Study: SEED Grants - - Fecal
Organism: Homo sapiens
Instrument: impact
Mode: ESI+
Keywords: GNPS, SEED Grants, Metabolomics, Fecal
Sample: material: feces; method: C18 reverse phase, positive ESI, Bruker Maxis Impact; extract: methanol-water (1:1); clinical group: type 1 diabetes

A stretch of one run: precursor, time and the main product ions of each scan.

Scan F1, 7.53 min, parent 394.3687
71.0899/237  85.1044/380  89.0635/938  90.0686/77  107.0735/81
107.0911/86  113.1353/79  127.1537/90  133.0912/1000  134.0963/99
151.1020/217  177.1189/135  195.1316/702  195.1919/98  221.1751/145
237.2066/651  263.1869/564  264.1886/124  281.1983/126  311.1991/80
329.2107/100  353.2475/161

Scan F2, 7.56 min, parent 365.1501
98.9795/74  130.0699/51  139.0580/51  145.0269/51  158.9997/49
161.0759/41  163.0344/60  181.0466/43  189.0528/43  207.0609/163
225.0722/53  230.1643/139  233.0767/101  243.1090/98  251.0911/140
277.1101/78  340.2315/55  362.2463/106  362.7482/295  365.1499/1000

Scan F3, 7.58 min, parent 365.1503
81.0743/41  98.9792/65  101.0790/43  109.1024/40  116.9901/69
177.0151/71  207.0630/45  230.1656/89  243.1065/42  277.1048/54
278.1124/44  337.2206/66  362.2383/43  362.7531/58  363.2658/40
365.1516/1000

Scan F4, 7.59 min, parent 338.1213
163.0348/143  216.0017/94  227.1155/105  249.1287/87  251.0893/151
277.1082/112  318.2208/189  335.3561/1000  336.3612/726  338.1198/575

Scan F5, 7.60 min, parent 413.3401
98.9888/8  119.0898/7  133.1073/7  135.1219/7  145.1066/6
159.1219/10  213.1722/7  274.1903/9  301.2187/7  311.2037/6
343.2433/9  355.2996/14  395.3845/9  397.3057/7  411.3266/11
413.3399/1000

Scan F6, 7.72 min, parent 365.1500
95.0894/48  121.1081/22  243.1082/91  263.2046/31  285.1844/39
303.1953/109  304.2064/23  317.1873/26  318.1905/30  335.2016/52
347.3571/30  363.2295/27  363.3198/22  363.3544/37  365.1487/1000

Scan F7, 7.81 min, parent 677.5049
337.1168/212  338.1209/43  365.1489/396  366.1531/82  631.4188/13
674.4630/13  674.5306/11  675.4380/16  675.4854/18  677.5048/1000

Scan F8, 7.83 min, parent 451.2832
133.0917/42  151.0835/36  163.1206/34  205.1674/50  229.1675/37
233.1668/45  321.1436/23  349.2568/20  367.2661/118  385.2718/60
389.3679/17  395.2188/90  403.2879/22  435.3416/24  448.3215/29
449.2731/22  449.3357/40  449.4290/51  451.2824/1000

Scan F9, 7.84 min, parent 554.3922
117.0941/8  133.0959/6  177.1209/6  185.9950/8  327.2166/7
369.3486/8  389.2670/11  463.2638/6  490.3200/8  510.3376/6
513.3384/7  534.4055/7  551.3820/26  551.4439/14  551.8857/12
552.3073/7  552.3640/17  552.4727/10  552.8509/6  554.3926/1000

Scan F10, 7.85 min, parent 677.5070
265.0321/16  337.1169/455  338.1208/92  365.1490/800  366.1540/149
395.3847/34  674.4795/26  675.4329/25  675.4821/35  677.5054/1000

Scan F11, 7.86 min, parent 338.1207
95.0884/97  98.9785/317  116.9903/125  159.0042/173  306.2932/110
335.3549/144  338.1206/1000

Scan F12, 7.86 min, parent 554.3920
109.1046/8  117.0958/12  133.1062/6  175.1404/12  331.2173/8
369.3509/6  389.2641/5  505.3511/9  551.3239/8  551.3855/31
551.8809/6  552.3858/9  552.4485/9  554.3925/1000

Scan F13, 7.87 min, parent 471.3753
119.0893/28  161.1406/22  251.0587/51  261.1189/25  307.1194/55
311.2003/40  329.2104/21  363.1843/45  367.2649/67  383.3426/40
385.2758/49  425.3613/30  453.3523/131  454.3586/29  468.4103/19
469.2914/23  469.3748/46  471.3802/1000

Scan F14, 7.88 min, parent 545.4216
117.0935/9  144.0694/11  162.0816/17  233.0857/12  311.2015/14
337.1177/64  367.2036/16  386.3923/129  387.3957/35  389.2662/10
447.3094/13  453.3896/12  457.4321/57  458.4358/18  470.4167/14
488.4328/27  500.4305/15  501.4331/12  530.4390/39  543.4080/15
543.4681/10  545.4220/1000

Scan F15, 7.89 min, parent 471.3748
125.1009/28  251.0558/49  261.1181/24  307.1208/77  311.2026/36
363.1882/43  367.2659/24  383.3452/31  385.2751/21  386.2818/20
425.3552/25  453.3521/61  454.3471/18  468.3367/28  468.3895/25
469.3177/40  471.3816/1000

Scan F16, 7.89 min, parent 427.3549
149.0657/34  151.0801/40  161.1406/29  197.0900/30  305.3064/142
306.3076/32  365.1469/50  367.2069/203  367.2654/75  368.2107/117
369.3652/44  383.2573/68  385.2718/32  401.2737/53  425.3441/39
427.3554/1000

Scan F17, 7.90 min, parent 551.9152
117.0951/103  175.1392/68  177.1158/55  313.2155/45  337.1142/70
369.2370/42  387.3951/128  388.3949/103  389.2623/75  447.3062/55
448.3164/42  458.4368/124  459.4396/54  505.3500/56  532.4407/61
548.4222/44  548.4720/56  549.2955/74  549.3951/1000  549.4792/108
550.2686/50  550.3953/336

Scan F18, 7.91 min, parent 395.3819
81.0728/186  91.0583/111  95.0884/230  105.0726/344  107.0891/192
109.1048/212  119.0886/157  131.0902/289  133.1056/482  135.1224/117
145.1073/1000  146.1086/136  147.1220/574  157.1085/230  159.1232/817
160.1269/133  161.1394/194  173.1391/317  185.1424/124  199.1558/182
213.1722/291  395.3813/681

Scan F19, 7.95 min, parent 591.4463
393.3660/27  411.3758/1000  412.3807/344  413.3844/44  429.3870/50
589.3553/32  589.4489/810  591.4485/55

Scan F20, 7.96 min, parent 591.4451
393.3657/24  411.3765/1000  412.3784/340  413.3834/52  429.3900/43
589.4480/913  591.4520/72

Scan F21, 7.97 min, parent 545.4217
120.9714/8  145.1075/9  164.0156/10  233.0844/12  289.2607/7
337.1161/74  338.1188/13  386.3910/36  387.3989/9  447.3106/9
457.4314/34  458.4358/7  470.4152/10  488.4298/17  500.4321/16
530.4389/19  542.3964/9  542.4457/7  543.3360/9  543.3957/21
543.4821/9  545.4214/1000

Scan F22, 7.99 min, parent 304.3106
80.0521/175  304.3108/1000

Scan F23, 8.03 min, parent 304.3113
80.0518/139  81.0557/25  93.0710/25  304.3111/1000

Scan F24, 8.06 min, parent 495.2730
133.0866/41  177.1204/55  220.9386/49  363.1851/49  365.2040/146
366.2086/38  383.1445/40  385.1589/60  400.8499/39  439.2074/288
440.2151/80  441.2237/201  442.2309/53  492.4100/67  493.3429/1000
493.4157/51  495.2718/885

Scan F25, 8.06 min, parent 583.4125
89.0602/22  103.0780/10  117.0938/15  133.0878/40  177.1191/15
267.1593/25  337.1108/10  343.2084/13  371.2509/9  389.2645/9
395.2204/10  567.4745/9  580.4160/21  580.4827/17  580.9092/11
581.3171/8  581.3840/23  581.4387/20  583.4139/1000

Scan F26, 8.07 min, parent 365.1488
243.1100/79  317.2128/50  319.2031/33  337.2181/107  363.3504/29
363.3860/420  365.1491/1000

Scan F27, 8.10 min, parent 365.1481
90.9797/36  105.0356/24  130.0692/29  163.0789/26  222.0873/23
243.1101/67  317.2110/32  319.2034/45  337.2178/215  338.2279/31
339.2234/25  363.3863/448  365.1483/1000

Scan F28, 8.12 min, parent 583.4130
117.0945/18  175.1406/9  267.1660/12  321.2387/5  337.2153/6
389.2626/5  447.3068/6  505.3615/6  563.3957/6  580.3965/10
580.4796/8  580.9066/8  581.3116/7  581.3912/13  583.4125/1000

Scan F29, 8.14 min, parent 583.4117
117.0972/6  175.1369/5  267.1673/10  389.2647/10  447.3045/9
505.3517/8  563.3978/11  564.3934/5  580.4088/13  581.3063/6
581.4152/11  583.4119/1000

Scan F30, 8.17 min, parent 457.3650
109.1055/37  135.1203/30  153.0243/27  161.1407/29  199.0305/52
319.2104/25  337.2206/48  338.2137/25  369.3676/31  371.3686/27
387.2914/39  427.4057/43  454.4063/34  455.3777/29  455.4264/50
457.3648/1000

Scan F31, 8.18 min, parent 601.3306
177.0353/36  179.0741/172  213.0361/18  215.0522/17  259.0428/189
260.0469/19  315.1079/444  316.1108/58  337.2167/61  427.1990/20
443.1947/46  445.2101/19  471.1919/118  472.1942/23  499.2592/119
500.2648/36  501.2728/51  527.2544/173  528.2585/47  545.2653/172
546.2708/55  601.3314/1000

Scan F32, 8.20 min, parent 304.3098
80.0519/198  304.3106/1000

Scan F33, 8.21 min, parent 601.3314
177.0348/31  179.0742/137  213.0374/16  215.0514/16  259.0437/169
260.0479/17  315.1077/421  316.1110/61  371.1335/15  427.1988/16
443.1952/47  445.2093/17  471.1900/103  472.1953/22  499.2595/106
500.2629/33  501.2751/47  527.2551/160  528.2578/48  545.2668/178
546.2698/48  601.3311/1000

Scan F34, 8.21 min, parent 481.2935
425.2319/74  426.2313/21  464.4060/485  465.4072/149  479.2687/34
479.3309/34  479.3586/53  479.4103/41  481.2944/1000

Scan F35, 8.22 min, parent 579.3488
152.9992/77  162.9849/99  180.9962/465  182.0002/36  191.0166/30
199.0065/96  216.9968/102  219.0126/80  235.0075/371  236.0121/51
237.0607/65  244.9929/257  263.0044/1000  264.0083/80  281.0154/36
293.1243/50  319.0681/114  375.1320/36  393.1463/44  449.2097/57
576.4093/33  577.4230/35

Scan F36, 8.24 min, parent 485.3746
152.0755/40  162.0285/27  464.4043/312  465.4062/91  466.4152/27
482.2973/168  482.4174/596  483.3083/66  483.4151/281  485.3758/1000

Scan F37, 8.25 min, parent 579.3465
152.9996/86  162.9841/58  180.9962/428  181.9983/29  199.0075/89
216.9962/108  219.0142/89  235.0077/350  237.0625/112  244.9931/154
263.0047/1000  264.0098/64  275.0792/46  281.0150/30  319.0695/168
366.3519/65  375.1335/56  393.1442/82  449.2103/56  576.4036/59
576.4371/46  577.4194/65

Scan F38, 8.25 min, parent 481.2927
152.0786/60  367.1450/77  423.2126/158  424.2128/55  425.2285/117
464.4042/334  465.4079/115  479.2786/605  479.3405/131  479.4206/87
481.2933/1000

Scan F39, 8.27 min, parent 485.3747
152.0755/36  360.8677/16  464.4050/86  465.4129/18  466.4111/27
482.3220/23  482.4160/171  483.3246/29  483.3692/42  483.4159/114
485.3751/1000

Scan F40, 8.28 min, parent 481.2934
152.0757/161  367.1455/114  395.3021/55  423.2112/267  424.2130/64
464.4065/281  465.4083/91  479.2773/1000  479.3658/103  479.4240/94
481.2931/150

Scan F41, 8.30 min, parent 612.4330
109.1037/9  117.0920/9  175.1381/14  269.1431/12  315.1060/13
317.1838/15  337.1162/12  386.3990/10  429.2902/8  447.3098/18
609.3548/18  609.4275/47  609.4918/26  609.8577/9  609.9243/21
610.3604/9  610.4385/21  610.4893/17  612.4330/1000

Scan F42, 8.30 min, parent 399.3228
135.1228/55  137.0643/54  163.0834/78  215.0281/53  397.3096/174
397.3692/60  399.3209/1000

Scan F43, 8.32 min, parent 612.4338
117.0935/11  175.1387/9  233.1816/8  259.0439/8  267.1656/7
269.1479/7  315.1055/7  317.1821/7  319.2389/6  337.1154/5
386.3917/6  389.1816/9  389.2633/7  505.3384/5  561.2490/6
609.4380/18  609.9258/14  610.4394/5  610.4941/6  612.4341/1000

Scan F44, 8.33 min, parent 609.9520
117.0940/1000  175.1382/859  186.1329/418  265.1263/418  267.1675/331
389.2614/506  563.4006/304  606.3496/304  606.5054/327  607.4220/776

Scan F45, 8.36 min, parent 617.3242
179.0741/102  259.0430/106  269.1439/215  275.0356/68  301.2210/90
315.1077/355  317.1820/68  333.1152/57  337.1172/320  389.1852/130
456.0011/67  476.0053/65  478.0051/66  540.0248/248  558.0336/75
561.2612/89  613.4395/70  613.9338/203  614.4517/111  614.5302/63
615.4765/516  617.3249/1000

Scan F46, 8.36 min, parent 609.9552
117.0942/363  175.1375/293  209.0631/137  233.1796/147  313.2172/286
331.2246/417  332.2250/149  337.1181/185  339.2969/160  371.2492/139
373.2470/143  386.3869/260  389.2697/151  447.3156/185  505.3549/170
579.4694/375  580.4725/141  606.4628/271  606.5295/165  607.3405/240
607.4313/1000  608.4257/479

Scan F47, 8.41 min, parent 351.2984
179.1486/89  313.2192/31  331.2244/91  349.2122/73  349.3706/156
351.2979/1000

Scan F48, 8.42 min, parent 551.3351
137.0638/9  299.0692/10  313.2146/13  331.2245/11  351.2936/10
393.2095/9  421.1918/21  449.2650/65  450.2656/27  451.2800/55
452.2800/9  477.2617/111  478.2633/32  495.2690/41  496.2799/14
548.3739/13  548.4259/16  548.4581/16  549.3228/25  549.3946/25
549.4761/9  551.3360/1000

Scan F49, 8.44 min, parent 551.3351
158.9732/20  285.0226/26  299.0713/22  351.3008/39  355.0777/26
449.2690/90  450.2672/43  451.2827/56  452.2851/19  477.2623/111
478.2549/15  495.2733/59  548.3854/36  548.4568/31  549.2786/17
549.3156/41  549.4209/52  551.3347/1000

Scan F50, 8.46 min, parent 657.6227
95.0881/23  97.1044/20  109.1044/25  111.1201/29  121.1048/34
135.1208/48  139.1162/24  149.1374/44  163.1534/37  177.1697/22
247.2503/274  248.2538/67  265.2619/346  266.2656/68  311.3049/1000
312.3081/222  313.3111/24  327.2366/24

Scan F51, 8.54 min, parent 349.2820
349.1625/17  349.2041/34  349.2826/1000  349.3712/34

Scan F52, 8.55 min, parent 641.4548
117.0926/10  175.1363/14  233.1832/6  255.1660/7  290.1828/15
298.2869/6  305.1682/9  325.2040/8  337.1155/44  339.2287/11
359.2224/6  389.2558/6  447.3074/10  505.3518/8  563.3931/7
621.4462/13  638.3546/7  638.4565/29  638.5244/41  639.4055/16
639.4844/39  641.4529/1000

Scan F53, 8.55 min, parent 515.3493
205.0513/30  230.1115/43  469.3821/22  475.3335/62  512.3895/45
512.4598/138  513.3735/134  513.4558/110  515.3511/1000

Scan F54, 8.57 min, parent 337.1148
334.3201/53  335.1924/125  335.3343/55  337.1149/1000

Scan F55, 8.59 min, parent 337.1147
334.3248/34  335.1928/140  335.3169/75  337.1142/1000

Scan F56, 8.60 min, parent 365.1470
243.1068/61  266.2968/56  336.3387/31  339.2256/113  363.3839/66
365.1472/1000

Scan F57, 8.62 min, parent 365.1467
105.0360/30  243.1072/59  266.2915/34  321.2260/29  336.3380/41
339.2298/106  340.2318/47  357.2426/61  363.3855/80  365.1479/1000

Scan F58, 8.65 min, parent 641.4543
115.0785/6  117.0934/9  175.1392/10  303.1514/6  305.1650/13
313.2046/6  325.2101/16  331.2180/6  337.1167/19  341.2234/6
389.2643/8  447.3106/10  505.3555/14  563.4006/8  571.4103/15
621.4341/7  638.4715/14  638.5192/25  639.3754/8  639.4605/24
639.5180/17  641.4539/1000

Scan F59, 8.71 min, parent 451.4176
293.2669/22  319.2449/22  448.3523/58  448.4113/37  449.3380/140
449.3934/39  451.4179/1000

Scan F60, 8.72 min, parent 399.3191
337.1140/64  396.4731/104  397.3072/69  397.4681/48  399.3201/1000
